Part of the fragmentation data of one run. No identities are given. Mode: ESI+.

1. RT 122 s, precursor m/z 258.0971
{106.0205, 27}  {183.0978, 24}  {186.1306, 45}  {197.9923, 66}  {199.1503, 67}
{215.0568, 34}  {217.0189, 100}  {223.1807, 36}  {240.2538, 66}  {241.1674, 60}

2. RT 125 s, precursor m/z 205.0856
{102.1020, 6}  {121.1481, 9}  {145.1253, 16}  {146.9361, 8}  {149.0309, 100}
{163.1972, 4}  {163.9844, 13}  {177.1494, 6}  {200.0505, 2}

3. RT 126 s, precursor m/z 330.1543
{145.1565, 20}  {186.1444, 38}  {210.8846, 23}  {253.1092, 20}  {254.2360, 18}
{269.8397, 24}  {272.2154, 39}  {285.9178, 27}  {312.1165, 86}  {313.1193, 100}

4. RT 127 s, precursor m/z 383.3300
{107.0961, 7}  {163.2107, 15}  {175.0923, 9}  {219.1985, 7}  {253.0910, 12}
{285.1253, 13}  {323.8999, 7}  {339.0929, 16}  {365.2427, 100}  {366.3531, 14}

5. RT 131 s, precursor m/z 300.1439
{240.0584, 41}  {254.1310, 12}  {257.0466, 13}  {258.8069, 69}  {264.1018, 25}
{271.1501, 11}  {271.9241, 18}  {272.9716, 23}  {282.3087, 100}  {283.1428, 88}

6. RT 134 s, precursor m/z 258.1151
{165.1224, 15}  {186.2173, 23}  {198.1746, 23}  {212.1575, 20}  {216.0394, 49}
{216.9477, 100}  {217.8594, 21}  {230.0559, 18}  {240.1959, 68}  {241.2059, 60}

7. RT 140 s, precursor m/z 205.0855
{60.0587, 24}  {85.0962, 28}  {86.0596, 5}  {145.0950, 100}  {146.0517, 20}
{149.0394, 20}  {160.1033, 11}  {172.1769, 4}  {187.1418, 14}  {188.0092, 36}

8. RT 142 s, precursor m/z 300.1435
{199.0523, 5}  {240.1740, 6}  {241.1836, 3}  {242.0636, 5}  {254.1268, 20}
{271.1594, 5}  {272.2417, 13}  {282.2399, 22}  {283.1317, 100}  {285.1064, 7}

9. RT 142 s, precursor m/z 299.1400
{199.1270, 37}  {225.1350, 16}  {239.0870, 30}  {253.1943, 41}  {254.1420, 21}
{255.3211, 13}  {271.2240, 35}  {281.1581, 100}  {282.1641, 20}  {284.2440, 15}

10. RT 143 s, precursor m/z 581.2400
{253.0499, 12}  {295.0318, 100}  {537.2265, 16}  {563.1760, 3}

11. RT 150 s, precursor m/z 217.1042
{143.0768, 14}  {155.0899, 100}  {157.1632, 9}  {158.0400, 9}  {159.0629, 13}
{171.1734, 22}  {173.0933, 79}  {175.1321, 36}  {175.9880, 83}  {199.1436, 92}

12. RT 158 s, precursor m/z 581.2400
{253.1092, 12}  {295.0992, 100}  {297.0695, 2}  {537.3013, 17}  {563.2644, 3}

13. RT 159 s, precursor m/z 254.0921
{69.0646, 9}  {147.1636, 12}  {172.0347, 11}  {195.0847, 36}  {207.1303, 19}
{209.1299, 11}  {221.0363, 11}  {222.1528, 21}  {236.1824, 100}  {237.0498, 15}

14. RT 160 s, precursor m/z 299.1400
{123.1547, 23}  {199.0894, 38}  {211.2206, 21}  {216.9997, 44}  {225.1734, 24}
{263.2372, 20}  {267.2126, 42}  {271.1808, 28}  {281.1290, 100}  {282.1376, 22}

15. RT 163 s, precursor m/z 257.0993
{131.1418, 4}  {151.0384, 4}  {159.0946, 100}  {175.0979, 3}  {211.0832, 3}
{213.1849, 5}  {215.1243, 4}  {225.1556, 8}  {229.1477, 4}  {239.0153, 29}

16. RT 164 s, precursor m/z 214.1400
{128.0301, 22}  {140.1113, 17}  {150.1727, 27}  {156.0850, 14}  {161.0516, 12}
{173.0958, 20}  {182.1973, 100}  {186.0825, 56}  {195.1667, 40}  {197.2091, 24}

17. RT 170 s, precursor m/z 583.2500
{252.9702, 3}  {295.1075, 9}  {296.0463, 16}  {297.0879, 66}  {299.1038, 8}
{523.1295, 4}  {539.1993, 8}  {565.3378, 9}  {566.3275, 13}  {583.2563, 100}

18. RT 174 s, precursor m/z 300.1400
{241.1296, 7}  {255.1862, 2}  {259.1591, 7}  {283.0608, 100}

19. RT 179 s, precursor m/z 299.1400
{199.0615, 23}  {239.2120, 18}  {253.1794, 18}  {258.1767, 100}  {263.2308, 16}
{267.2577, 13}  {271.0759, 14}  {276.1625, 9}  {281.1450, 67}  {281.9120, 10}

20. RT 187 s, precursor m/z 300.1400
{241.2158, 4}  {255.1992, 4}  {282.1340, 4}  {283.0971, 100}

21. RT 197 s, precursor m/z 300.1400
{169.1624, 3}  {254.2296, 2}  {255.2008, 2}  {282.0559, 8}  {283.0612, 100}
{283.7387, 3}

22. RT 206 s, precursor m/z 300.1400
{259.1190, 2}  {282.3084, 9}  {283.1105, 100}

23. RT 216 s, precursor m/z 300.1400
{218.9264, 2}  {240.1049, 6}  {254.2293, 3}  {255.2841, 3}  {282.1117, 13}
{283.1559, 100}

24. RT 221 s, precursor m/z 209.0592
{148.9742, 100}  {166.9643, 46}  {191.0226, 86}

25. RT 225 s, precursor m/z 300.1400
{88.1036, 5}  {196.0246, 5}  {246.0248, 4}  {254.1681, 8}  {255.1162, 7}
{259.0732, 9}  {265.2177, 4}  {271.2155, 9}  {281.3037, 3}  {283.1412, 100}

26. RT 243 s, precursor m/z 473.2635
{343.2840, 16}  {357.1931, 29}  {391.1726, 17}  {412.7071, 32}  {415.0450, 65}
{417.2825, 23}  {428.9763, 18}  {437.3064, 34}  {454.7031, 49}  {455.3748, 100}

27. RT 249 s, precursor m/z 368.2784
{85.0181, 44}  {123.0493, 12}  {133.0568, 8}  {147.1718, 10}  {157.1337, 11}
{189.1714, 100}  {207.1664, 52}  {309.1660, 48}  {350.2193, 13}  {368.2837, 80}

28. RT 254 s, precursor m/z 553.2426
{353.2987, 2}  {492.6534, 2}  {493.2961, 6}  {495.1873, 100}  {512.1790, 2}
{516.9600, 6}  {530.1938, 2}  {534.4850, 8}  {535.3992, 16}

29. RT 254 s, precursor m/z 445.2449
{197.0802, 18}  {300.1440, 38}  {329.2482, 22}  {331.2269, 15}  {341.0180, 26}
{385.3117, 27}  {399.3264, 32}  {409.3084, 45}  {427.3192, 100}  {445.2439, 90}

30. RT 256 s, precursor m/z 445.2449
{315.2465, 9}  {333.0939, 8}  {385.1882, 16}  {387.0697, 15}  {399.3631, 8}
{409.2726, 35}  {427.3265, 100}  {428.2202, 12}  {429.0870, 79}  {436.7923, 12}

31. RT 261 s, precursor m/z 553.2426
{149.1393, 6}  {164.9199, 17}  {224.0277, 6}  {232.2080, 6}  {295.1379, 6}
{369.1825, 17}  {408.1501, 5}  {412.9216, 6}  {439.1285, 32}  {495.1907, 100}

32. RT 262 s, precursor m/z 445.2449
{91.9383, 13}  {313.2205, 14}  {329.2468, 19}  {341.0202, 31}  {359.0346, 18}
{385.3114, 26}  {399.3238, 18}  {409.3096, 46}  {427.3187, 74}  {445.2444, 100}

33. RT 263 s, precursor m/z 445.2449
{385.0365, 19}  {387.0111, 14}  {391.2718, 7}  {399.4293, 10}  {401.3101, 10}
{409.2821, 33}  {427.2517, 100}  {428.2733, 8}  {429.0975, 80}  {436.7317, 11}

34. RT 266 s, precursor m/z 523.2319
{331.1277, 34}  {339.2935, 51}  {355.2149, 87}  {385.2853, 42}  {387.1907, 53}
{399.3484, 32}  {433.1523, 46}  {465.1800, 83}  {471.4382, 33}  {504.5055, 100}

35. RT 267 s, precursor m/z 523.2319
{355.1560, 18}  {406.9163, 9}  {441.1286, 10}  {462.9871, 31}  {463.8592, 12}
{465.1080, 100}  {504.5155, 88}  {505.3587, 60}  {506.3044, 14}  {514.1091, 15}

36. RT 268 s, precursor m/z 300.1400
{141.1240, 6}  {155.1255, 6}  {195.1896, 8}  {199.0325, 13}  {242.1073, 6}
{243.0903, 10}  {272.1897, 13}  {282.3242, 74}  {283.1465, 100}  {283.9532, 9}

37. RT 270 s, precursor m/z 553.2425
{102.9442, 6}  {139.9359, 6}  {145.8502, 6}  {245.9192, 6}  {369.1789, 15}
{427.7480, 6}  {439.1263, 41}  {493.3608, 6}  {495.1898, 100}  {513.2335, 8}

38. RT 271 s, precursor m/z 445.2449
{314.9730, 7}  {333.1591, 8}  {385.2395, 9}  {386.9953, 8}  {399.3329, 12}
{409.2757, 24}  {426.4301, 12}  {427.2773, 100}  {428.0458, 13}  {429.0852, 68}

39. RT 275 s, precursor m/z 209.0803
{149.0313, 100}  {167.0349, 45}  {190.9991, 83}

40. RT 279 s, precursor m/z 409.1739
{133.0792, 5}  {215.2565, 7}  {283.1486, 14}  {293.1253, 6}  {349.1310, 17}
{351.2237, 6}  {373.4331, 5}  {390.4108, 19}  {391.3570, 50}  {409.1717, 100}

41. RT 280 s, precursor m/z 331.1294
{175.0055, 58}  {180.9185, 10}  {186.1446, 6}  {227.0737, 9}  {231.1484, 29}
{253.0746, 8}  {271.1364, 9}  {274.9963, 100}  {313.1829, 31}  {314.0994, 7}

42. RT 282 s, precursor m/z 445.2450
{333.0585, 18}  {362.9749, 6}  {385.0964, 29}  {387.0621, 8}  {399.3826, 8}
{409.3151, 43}  {427.2381, 100}  {428.2505, 9}  {429.1351, 78}  {436.9350, 7}

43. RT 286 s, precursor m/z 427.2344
{185.0329, 67}  {203.0508, 18}  {269.1846, 23}  {297.2061, 25}  {315.2620, 100}
{345.0302, 7}  {367.1187, 7}  {369.0699, 6}  {409.3283, 38}  {410.2808, 35}

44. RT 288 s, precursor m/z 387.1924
{116.0526, 5}  {164.9207, 2}  {172.1154, 7}  {175.0150, 11}  {229.0994, 2}
{231.0777, 9}  {275.0667, 8}  {331.1294, 100}  {369.3077, 5}  {387.1942, 10}

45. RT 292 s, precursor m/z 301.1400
{201.2581, 5}  {227.2342, 5}  {240.1928, 100}  {241.0370, 7}  {245.1709, 5}
{255.1585, 15}  {257.1146, 8}  {259.8313, 5}  {283.1263, 54}  {284.1775, 16}

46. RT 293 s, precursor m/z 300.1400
{169.9891, 10}  {225.0588, 15}  {240.0828, 33}  {254.1812, 21}  {256.1950, 10}
{258.9850, 39}  {276.9341, 9}  {282.3129, 74}  {283.1803, 100}  {283.7906, 10}

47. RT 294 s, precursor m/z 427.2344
{185.1616, 62}  {203.0951, 16}  {269.1842, 17}  {297.1962, 24}  {315.1555, 100}
{345.0529, 7}  {367.0419, 12}  {368.9928, 7}  {409.2532, 40}  {410.2477, 35}

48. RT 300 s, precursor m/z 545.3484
{96.0803, 100}  {97.0837, 38}  {116.8589, 5}  {128.9535, 7}  {184.0724, 8}
{227.0849, 6}  {255.2904, 5}  {345.1369, 9}  {371.1627, 6}  {527.3007, 12}

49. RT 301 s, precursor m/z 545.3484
{462.9236, 22}  {463.9426, 12}  {485.1729, 37}  {486.3693, 13}  {487.0756, 29}
{501.0578, 13}  {509.4546, 19}  {527.2755, 100}  {528.2629, 18}  {545.3480, 62}

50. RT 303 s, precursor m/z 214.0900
{128.1367, 20}  {158.0242, 49}  {168.1134, 15}  {177.0734, 23}  {178.0446, 37}
{179.1432, 18}  {186.1143, 31}  {191.0730, 36}  {196.1070, 100}  {197.1981, 52}

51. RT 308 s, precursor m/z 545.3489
{375.2818, 28}  {485.2190, 64}  {486.9453, 49}  {489.0992, 46}  {510.1280, 25}
{519.0102, 36}  {526.7908, 60}  {527.4551, 100}  {528.2599, 35}  {536.5693, 38}

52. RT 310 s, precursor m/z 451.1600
{165.0308, 17}  {231.0776, 8}  {331.1295, 100}  {339.0383, 15}  {369.1810, 8}
{377.0905, 43}  {387.1924, 53}  {395.1006, 98}  {433.1531, 52}  {451.1632, 44}

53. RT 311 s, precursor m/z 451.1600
{331.1494, 3}  {338.8964, 2}  {387.1690, 45}  {391.1054, 3}  {395.0357, 100}
{395.8114, 3}  {410.0743, 8}  {415.2805, 2}  {433.2333, 51}

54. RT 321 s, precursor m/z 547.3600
{371.2483, 6}  {487.3002, 13}  {488.9653, 7}  {498.9353, 6}  {503.1223, 8}
{511.4334, 7}  {528.5549, 27}  {529.4717, 90}  {530.3905, 100}  {538.3836, 13}

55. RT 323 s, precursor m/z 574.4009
{458.7935, 11}  {488.7338, 14}  {514.5789, 13}  {516.5549, 18}  {531.0215, 11}
{555.5893, 22}  {556.5566, 100}  {557.4502, 64}  {565.3517, 35}  {566.4060, 15}

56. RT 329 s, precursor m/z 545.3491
{159.9663, 19}  {327.1661, 18}  {371.3926, 34}  {389.3982, 25}  {485.4702, 100}
{487.1609, 22}  {491.2337, 18}  {516.8428, 21}  {527.5457, 43}  {543.5630, 19}

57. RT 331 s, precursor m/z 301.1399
{187.2060, 13}  {207.1470, 13}  {241.0971, 36}  {245.0020, 39}  {255.1833, 36}
{259.0408, 17}  {259.7273, 15}  {273.2500, 19}  {283.2885, 100}  {284.2143, 19}

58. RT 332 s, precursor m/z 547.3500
{487.2334, 18}  {488.2405, 5}  {489.1538, 7}  {503.0651, 4}  {510.9698, 4}
{528.6019, 26}  {529.4201, 100}  {530.3518, 98}  {537.7878, 5}  {538.6030, 7}

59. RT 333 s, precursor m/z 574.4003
{385.2457, 12}  {455.4456, 14}  {488.3219, 32}  {513.8517, 19}  {514.8746, 17}
{537.3075, 18}  {538.3463, 13}  {555.3828, 63}  {556.3963, 100}  {557.2433, 62}

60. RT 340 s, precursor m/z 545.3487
{367.0093, 44}  {395.2308, 50}  {425.4683, 59}  {433.2599, 48}  {445.2949, 59}
{498.2232, 100}  {501.5783, 50}  {516.4680, 45}  {527.2504, 87}  {528.2549, 72}

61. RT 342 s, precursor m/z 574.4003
{488.3131, 19}  {514.1902, 17}  {515.1552, 14}  {516.2950, 9}  {517.2341, 11}
{537.8408, 8}  {555.5198, 21}  {556.5767, 100}  {557.4109, 39}  {565.7411, 14}

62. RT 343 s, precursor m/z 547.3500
{280.3169, 5}  {371.2443, 7}  {487.1530, 8}  {488.2946, 4}  {511.5082, 6}
{528.7277, 27}  {529.3853, 100}  {530.3589, 78}  {538.2072, 44}  {538.8941, 11}

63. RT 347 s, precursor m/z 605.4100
{95.0850, 100}  {97.1006, 66}  {109.1009, 62}  {118.1229, 90}  {123.1163, 60}
{172.1148, 48}  {264.2678, 45}  {375.1521, 42}  {547.2321, 45}  {586.5905, 100}

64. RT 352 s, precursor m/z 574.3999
{487.2863, 25}  {488.2900, 45}  {514.3682, 11}  {516.1879, 10}  {529.3099, 21}
{555.4535, 34}  {556.4672, 100}  {557.4059, 42}  {564.8455, 11}  {565.7667, 10}

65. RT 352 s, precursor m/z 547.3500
{455.3065, 6}  {487.3565, 16}  {488.3004, 7}  {489.2616, 5}  {528.5364, 14}
{529.3934, 100}  {530.4432, 98}  {538.2000, 52}  {538.9440, 11}  {547.3450, 31}

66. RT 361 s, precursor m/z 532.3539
{431.2077, 25}  {487.2602, 100}  {487.9666, 2}  {515.3723, 7}

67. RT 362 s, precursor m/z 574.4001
{432.1523, 22}  {444.0525, 16}  {480.8773, 16}  {487.3067, 26}  {488.2727, 100}
{514.2444, 14}  {537.3250, 12}  {555.5144, 32}  {556.4313, 51}  {562.7729, 15}

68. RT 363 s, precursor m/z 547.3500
{447.3415, 5}  {485.3706, 9}  {487.3650, 25}  {488.3961, 10}  {511.3294, 7}
{528.3945, 11}  {529.3571, 100}  {530.4514, 76}  {531.1935, 9}  {537.9125, 6}

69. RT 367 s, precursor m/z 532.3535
{319.1089, 3}  {375.1713, 100}  {431.2333, 83}  {487.2961, 29}  {532.3528, 5}

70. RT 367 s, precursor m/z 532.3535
{431.1992, 22}  {487.2628, 100}  {515.3071, 3}  {532.3584, 4}

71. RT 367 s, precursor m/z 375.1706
{263.0464, 45}  {319.1089, 100}  {375.1718, 60}

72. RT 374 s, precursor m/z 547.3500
{371.2713, 3}  {433.5199, 2}  {487.3129, 7}  {489.1627, 3}  {490.4278, 2}
{511.4207, 6}  {528.5173, 14}  {529.4493, 51}  {530.3787, 100}  {538.5895, 8}

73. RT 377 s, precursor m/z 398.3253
{85.0569, 15}  {157.0141, 5}  {219.1837, 14}  {237.2129, 23}  {241.1095, 6}
{255.1393, 13}  {269.1702, 12}  {283.1834, 12}  {339.2555, 100}  {398.3285, 62}

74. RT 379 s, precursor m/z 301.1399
{154.9066, 10}  {214.8452, 27}  {217.0886, 13}  {241.2761, 100}  {242.2666, 21}
{245.0869, 36}  {266.1880, 13}  {283.2448, 62}  {284.1726, 15}  {292.0923, 15}

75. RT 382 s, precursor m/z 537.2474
{281.1073, 9}  {379.4447, 8}  {477.2410, 14}  {479.1418, 51}  {501.4867, 11}
{504.1032, 17}  {518.3588, 22}  {519.4026, 100}  {520.1639, 37}  {528.2978, 32}

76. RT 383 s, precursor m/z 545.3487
{104.1065, 12}  {184.0729, 100}  {185.0765, 19}  {527.3320, 3}

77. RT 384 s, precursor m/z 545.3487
{184.0566, 100}  {185.0248, 13}  {526.3334, 71}  {527.3166, 71}

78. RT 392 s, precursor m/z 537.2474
{281.0988, 7}  {379.2112, 6}  {437.1059, 6}  {479.1785, 100}  {501.4496, 11}
{504.2517, 9}  {518.5626, 12}  {519.3438, 29}  {520.3012, 22}  {528.2132, 17}

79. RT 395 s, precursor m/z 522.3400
{184.0768, 85}  {185.0693, 30}  {186.0812, 18}  {457.4396, 31}  {458.4382, 18}
{467.4481, 25}  {485.4515, 46}  {486.4400, 28}  {503.4234, 85}  {504.3869, 100}

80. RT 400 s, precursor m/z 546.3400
{104.1066, 41}  {105.1099, 12}  {124.9995, 3}  {184.0729, 100}  {185.0766, 29}
{186.0771, 14}  {527.3319, 6}  {528.3344, 6}  {546.3453, 11}

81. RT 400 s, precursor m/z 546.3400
{184.0414, 23}  {185.0381, 7}  {527.3326, 100}  {528.2922, 29}

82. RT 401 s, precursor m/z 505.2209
{104.1064, 80}  {146.9817, 77}  {385.2741, 59}  {445.2255, 100}  {445.2675, 37}
{446.2354, 83}  {469.3976, 41}  {486.4066, 41}  {487.2181, 53}  {487.4106, 52}

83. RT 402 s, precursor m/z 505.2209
{363.3297, 11}  {407.2156, 23}  {444.3705, 10}  {445.2492, 53}  {446.1859, 24}
{468.4868, 28}  {469.4500, 28}  {486.3495, 36}  {487.3351, 100}  {488.3080, 16}

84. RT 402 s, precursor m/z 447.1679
{215.1695, 13}  {223.0133, 22}  {258.9781, 33}  {279.1132, 24}  {280.0825, 10}
{335.0431, 45}  {336.1278, 37}  {391.0542, 100}  {392.0610, 45}  {429.2950, 14}

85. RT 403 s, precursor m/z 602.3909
{323.2411, 3}  {324.2390, 2}  {502.9799, 3}  {542.2535, 19}  {543.2501, 10}
{544.3026, 100}  {584.3924, 13}  {585.3795, 37}  {593.5801, 3}

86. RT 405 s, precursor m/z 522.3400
{184.0640, 27}  {185.0784, 9}  {186.0475, 3}  {502.4448, 3}  {503.3787, 100}
{504.3112, 44}

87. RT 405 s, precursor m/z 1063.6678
{104.1066, 60}  {184.0730, 100}  {483.2475, 4}  {484.2514, 6}  {502.3290, 8}
{520.3394, 38}  {521.3420, 7}  {526.3288, 8}  {544.3391, 38}  {545.3420, 7}

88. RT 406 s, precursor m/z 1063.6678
{502.3204, 14}  {520.3041, 80}  {526.3077, 13}  {534.3118, 6}  {542.3557, 13}
{543.3317, 18}  {544.2950, 100}  {558.3382, 7}  {623.3914, 28}  {647.4166, 28}

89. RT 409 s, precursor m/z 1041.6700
{104.1066, 62}  {105.1099, 10}  {184.0729, 100}  {185.0766, 18}  {502.3286, 7}
{503.3320, 10}  {504.3345, 6}  {520.3394, 33}  {521.3420, 53}  {522.3446, 35}

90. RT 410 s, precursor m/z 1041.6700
{502.3325, 11}  {503.3526, 16}  {504.3179, 8}  {520.4162, 76}  {521.3867, 100}
{522.3323, 52}  {535.3826, 7}  {623.4926, 19}  {624.4684, 36}  {625.4449, 23}

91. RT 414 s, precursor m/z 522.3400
{184.0513, 30}  {185.0593, 11}  {186.1009, 5}  {502.5128, 5}  {503.3876, 54}
{504.3769, 100}

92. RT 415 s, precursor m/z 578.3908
{147.1655, 6}  {165.0505, 4}  {183.1361, 2}  {211.0938, 2}  {349.4208, 2}
{520.3251, 100}  {541.4694, 7}  {542.3351, 3}  {559.4517, 27}  {560.4656, 14}

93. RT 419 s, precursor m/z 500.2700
{145.9976, 2}  {337.2735, 5}  {439.2215, 14}  {457.2319, 100}  {500.2767, 16}

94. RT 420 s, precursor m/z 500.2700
{439.2233, 100}  {439.9037, 3}  {457.2224, 90}  {482.2720, 18}

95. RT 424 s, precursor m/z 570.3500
{184.0423, 61}  {371.1661, 38}  {477.3604, 2}  {509.2439, 6}  {510.2627, 34}
{511.2507, 15}  {552.3129, 100}  {553.3889, 98}

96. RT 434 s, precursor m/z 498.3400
{104.1066, 4}  {184.0728, 100}  {185.0764, 41}  {186.0771, 32}  {480.3334, 3}
{498.3457, 3}

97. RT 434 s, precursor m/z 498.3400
{184.0377, 100}  {185.0474, 38}  {186.0357, 18}  {478.5496, 6}  {479.3565, 64}
{480.3257, 90}

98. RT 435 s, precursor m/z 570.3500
{104.1065, 55}  {133.0856, 2}  {184.0728, 100}  {258.1092, 2}  {510.2664, 14}
{511.2684, 10}  {552.3435, 9}  {570.3533, 16}

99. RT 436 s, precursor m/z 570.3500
{184.0278, 17}  {371.2382, 6}  {509.3408, 2}  {510.3040, 16}  {511.3203, 7}
{552.3491, 100}  {553.4284, 16}

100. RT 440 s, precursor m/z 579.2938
{301.1489, 18}  {355.2169, 9}  {376.4359, 15}  {465.1652, 87}  {521.2720, 10}
{523.1568, 39}  {542.4773, 36}  {543.4269, 9}  {560.5023, 100}  {561.4736, 48}

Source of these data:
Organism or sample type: Homo sapiens
Acquired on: LTQ Velos ETD
Clinical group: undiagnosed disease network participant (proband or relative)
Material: blood plasma
Method: LC-MS/MS lipidomics, positive mode
Project: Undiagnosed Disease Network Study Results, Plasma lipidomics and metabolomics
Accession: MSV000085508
